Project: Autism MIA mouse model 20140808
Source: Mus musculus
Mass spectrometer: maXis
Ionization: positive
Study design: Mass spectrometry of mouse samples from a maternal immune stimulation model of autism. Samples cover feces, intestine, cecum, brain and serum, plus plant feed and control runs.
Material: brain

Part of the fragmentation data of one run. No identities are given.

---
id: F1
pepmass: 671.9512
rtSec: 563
mz_values: [287.0900, 330.3658, 333.9536, 366.0339, 383.0420, 383.9766, 400.9538, 497.9797, 512.5936, 513.0674, 515.0182, 524.0557, 540.9409, 548.5148, 564.9875, 572.8892, 575.9670, 671.9481]
intensity_values: [36, 41, 41, 63, 36, 33, 42, 51, 49, 44, 36, 39, 39, 35, 38, 42, 100, 39]

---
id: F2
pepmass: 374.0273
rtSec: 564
mz_values: [53.9781, 103.0510, 128.0460, 136.0748, 152.0766, 179.9366, 244.0069, 254.0223, 318.8637, 319.8718, 331.6537, 331.9399, 336.8685, 339.8699, 348.9847, 354.8814, 363.4478, 364.9543]
intensity_values: [33, 34, 33, 31, 31, 37, 31, 31, 36, 57, 39, 37, 31, 36, 32, 100, 34, 44]

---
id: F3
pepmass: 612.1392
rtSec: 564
mz_values: [205.0248, 205.0875, 232.0920, 239.0748, 259.3168, 265.0348, 287.0833, 290.1100, 305.0931, 344.0605, 378.0623, 429.8618, 451.9727, 488.3470, 521.0874, 521.5959, 531.5475, 556.0101]
intensity_values: [40, 39, 51, 45, 44, 50, 41, 42, 46, 100, 49, 54, 43, 49, 47, 48, 63, 49]

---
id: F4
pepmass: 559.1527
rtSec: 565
mz_values: [159.0305, 291.0702, 323.9749, 383.9886, 401.9740, 413.9381, 414.9218, 437.9764, 443.9641, 445.9397, 458.7621, 459.0134, 464.4055, 465.8807, 473.4695, 513.5576, 525.4910, 531.5434]
intensity_values: [100, 61, 33, 40, 36, 35, 36, 37, 47, 34, 37, 36, 43, 39, 37, 41, 50, 34]

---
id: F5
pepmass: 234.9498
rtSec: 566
mz_values: [125.1289, 136.9206, 145.0279, 159.9520, 165.0033, 174.1875, 195.9562, 198.9301, 200.0138, 203.9428, 211.0074, 213.9697, 216.9414, 218.0201, 219.0312, 219.9828, 222.9478, 234.9506]
intensity_values: [13, 14, 17, 14, 13, 12, 12, 25, 14, 11, 15, 12, 14, 15, 11, 15, 13, 100]

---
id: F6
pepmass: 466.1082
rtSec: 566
mz_values: [130.0452, 137.0370, 152.9929, 170.0329, 216.0385, 221.7440, 235.0187, 254.0036, 258.0219, 276.0732, 291.0900, 319.0558, 337.0675, 349.9592, 391.0995, 393.0723, 457.8259, 466.1116]
intensity_values: [30, 29, 30, 29, 49, 29, 29, 35, 30, 31, 31, 45, 77, 30, 41, 29, 29, 100]

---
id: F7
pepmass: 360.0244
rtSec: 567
mz_values: [137.0435, 140.0020, 140.0256, 186.0089, 204.0156, 212.0150, 222.0669, 231.0060, 252.0552, 259.9740, 283.1793, 316.0359, 317.0300, 330.0266, 332.8757, 343.2365, 344.7080, 360.0251]
intensity_values: [26, 17, 16, 19, 27, 27, 14, 17, 15, 15, 15, 14, 22, 16, 15, 16, 15, 100]

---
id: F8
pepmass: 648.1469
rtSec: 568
mz_values: [126.0291, 152.0425, 152.0645, 170.0386, 238.0462, 267.0525, 283.0416, 300.1807, 327.0770, 330.0844, 344.0545, 345.0545, 389.9853, 407.4827, 477.9193, 492.0589, 514.0627, 619.9711]
intensity_values: [15, 15, 13, 17, 13, 14, 18, 17, 100, 17, 25, 21, 13, 20, 17, 13, 15, 16]

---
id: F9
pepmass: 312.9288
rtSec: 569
mz_values: [137.0438, 147.9779, 150.1263, 168.9913, 172.9327, 174.8942, 175.0204, 183.9439, 197.0551, 231.9500, 234.9486, 246.9608, 258.9020, 276.1195, 276.9203, 294.9182, 296.9093, 312.9292]
intensity_values: [36, 29, 33, 32, 35, 33, 35, 31, 37, 33, 31, 39, 33, 31, 33, 100, 37, 42]

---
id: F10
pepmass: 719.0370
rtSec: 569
mz_values: [140.0656, 291.0663, 307.0513, 344.0682, 389.0396, 402.0063, 423.0502, 540.4840, 553.0517, 581.3068, 597.9694, 605.5837, 631.4310, 637.2304, 676.8807, 706.0081, 709.5737, 719.0334]
intensity_values: [30, 31, 34, 100, 35, 34, 34, 37, 37, 43, 38, 43, 38, 32, 44, 36, 45, 73]

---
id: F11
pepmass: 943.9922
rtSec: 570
mz_values: [222.0283, 248.1370, 268.9502, 291.0661, 347.9903, 378.0463, 556.9911, 597.4343, 638.0685, 664.0907, 682.0999, 742.5441, 840.3542, 848.8896, 851.7018, 888.8967, 919.2744, 943.9972]
intensity_values: [19, 18, 16, 17, 8, 23, 18, 14, 16, 20, 19, 18, 15, 22, 23, 20, 17, 100]

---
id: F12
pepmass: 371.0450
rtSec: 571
mz_values: [159.0378, 195.0615, 216.9731, 239.0166, 240.9264, 256.0071, 270.9202, 296.0743, 314.0100, 322.6592, 325.0603, 328.2877, 332.9191, 343.7229, 349.8586, 354.8856, 355.9015, 369.0573]
intensity_values: [27, 26, 29, 31, 32, 25, 29, 31, 28, 33, 27, 25, 25, 27, 28, 100, 28, 37]
